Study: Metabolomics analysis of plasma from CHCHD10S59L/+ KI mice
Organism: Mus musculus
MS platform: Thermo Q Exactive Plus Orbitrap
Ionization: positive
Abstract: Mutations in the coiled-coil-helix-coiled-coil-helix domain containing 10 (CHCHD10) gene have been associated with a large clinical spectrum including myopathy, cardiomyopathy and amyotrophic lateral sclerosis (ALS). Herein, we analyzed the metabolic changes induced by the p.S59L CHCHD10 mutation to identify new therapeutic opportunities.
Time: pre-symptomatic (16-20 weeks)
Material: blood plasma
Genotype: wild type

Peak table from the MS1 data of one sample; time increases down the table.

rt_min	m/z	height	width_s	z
1.39	546.402	1.2e6	2	1
1.39	266.212	1.2e6	2	-
1.39	644.806	1.0e6	2	-
1.39	639.140	1.0e6	3	-
1.39	608.449	1.0e6	3	2
1.39	827.104	9.2e5	2	-
1.39	451.354	8.8e5	4	-
1.39	566.423	8.6e5	3	3
1.39	579.428	7.8e5	3	-
1.39	544.295	7.7e5	2	-
1.39	707.187	7.6e5	2	-
1.39	537.732	6.3e5	2	-
1.39	182.118	6.3e5	5	-
1.39	544.331	6.3e5	2	-
1.39	614.449	6.2e5	2	-
1.39	540.448	5.9e5	2	-
1.39	855.624	4.7e5	2	-
1.39	132.081	4.2e5	2	-
1.39	106.074	3.9e5	5	-
1.39	673.500	2.0e6	3	2
1.39	79.055	1.9e6	3	-
1.39	171.102	1.8e6	2	-
1.39	666.492	1.8e6	3	1
1.39	688.507	1.8e6	3	-
1.39	100.113	1.7e6	3	-
1.39	338.281	1.7e6	3	-
1.39	397.307	1.6e6	3	-
1.39	97.102	1.6e6	2	-
1.39	659.483	1.6e6	3	2
1.39	395.292	1.6e6	2	-
1.39	586.437	1.6e6	3	2
1.39	702.522	1.6e6	3	2
1.39	159.102	1.6e6	3	-
1.39	637.471	1.6e6	3	2
1.39	367.271	1.6e6	2	-
1.39	739.539	1.5e6	3	2
1.39	600.447	1.5e6	2	3
1.39	558.347	1.4e6	2	-
1.39	591.436	1.3e6	3	-
1.39	576.761	1.3e6	3	3
1.39	384.296	1.3e6	2	-
1.39	768.560	1.3e6	2	2
1.39	581.433	1.2e6	3	3
1.39	268.213	1.2e6	2	-
1.39	630.132	1.2e6	2	-
1.39	526.433	1.2e6	2	-
1.39	605.777	1.2e6	2	-
1.39	69.071	1.2e6	2	-
1.39	663.820	1.1e6	2	-
1.39	512.417	1.0e6	2	-
1.39	544.406	1.0e6	2	-
1.39	590.429	1.0e6	3	-
1.39	585.771	1.0e6	1	-
1.39	619.793	9.2e5	2	3
1.39	570.459	9.1e5	2	-
1.39	266.143	8.7e5	1	-
1.39	113.097	8.7e5	2	-
1.39	311.270	8.6e5	2	-
1.39	379.297	8.4e5	2	-
1.39	212.129	8.2e5	5	-
1.39	658.820	8.0e5	2	-
1.39	615.789	7.9e5	2	-
1.39	368.264	7.9e5	3	-
1.39	547.075	7.8e5	1	3
1.39	630.964	7.7e5	3	-
1.39	467.349	7.7e5	3	-
1.39	625.127	7.5e5	2	-
1.39	556.409	7.2e5	4	-
1.39	102.092	7.0e5	2	-
1.39	324.266	6.7e5	3	-
1.39	495.428	6.4e5	1	-
1.39	411.323	6.3e5	1	-
1.39	542.738	5.8e5	2	-
1.39	319.237	5.7e5	2	-
1.39	862.632	5.7e5	3	2
1.39	411.359	5.5e5	2	-
1.39	500.344	4.9e5	2	-
1.39	550.406	4.8e5	2	-
1.39	175.076	4.6e5	3	-
1.39	753.557	2.1e6	2	2
1.39	724.535	2.0e6	3	1
1.39	210.113	1.8e6	2	-
1.39	383.291	1.6e6	2	-
1.39	804.591	1.5e6	3	2
1.39	610.450	1.4e6	3	3
1.39	811.598	1.2e6	3	-
1.39	337.250	1.1e6	3	-
1.39	556.443	1.0e6	2	-
1.39	322.250	1.0e6	2	-
1.39	463.355	9.6e5	3	-
1.39	789.582	7.6e5	3	-
1.39	439.354	7.4e5	2	-
1.39	572.089	7.2e5	2	3
1.39	523.056	6.4e5	2	-
1.39	552.741	6.3e5	2	-
1.39	171.116	5.5e5	4	-
1.39	528.394	4.5e5	2	-
1.39	356.254	4.0e5	2	-
1.40	486.365	1.2e6	2	-
1.40	175.112	1.1e6	5	-
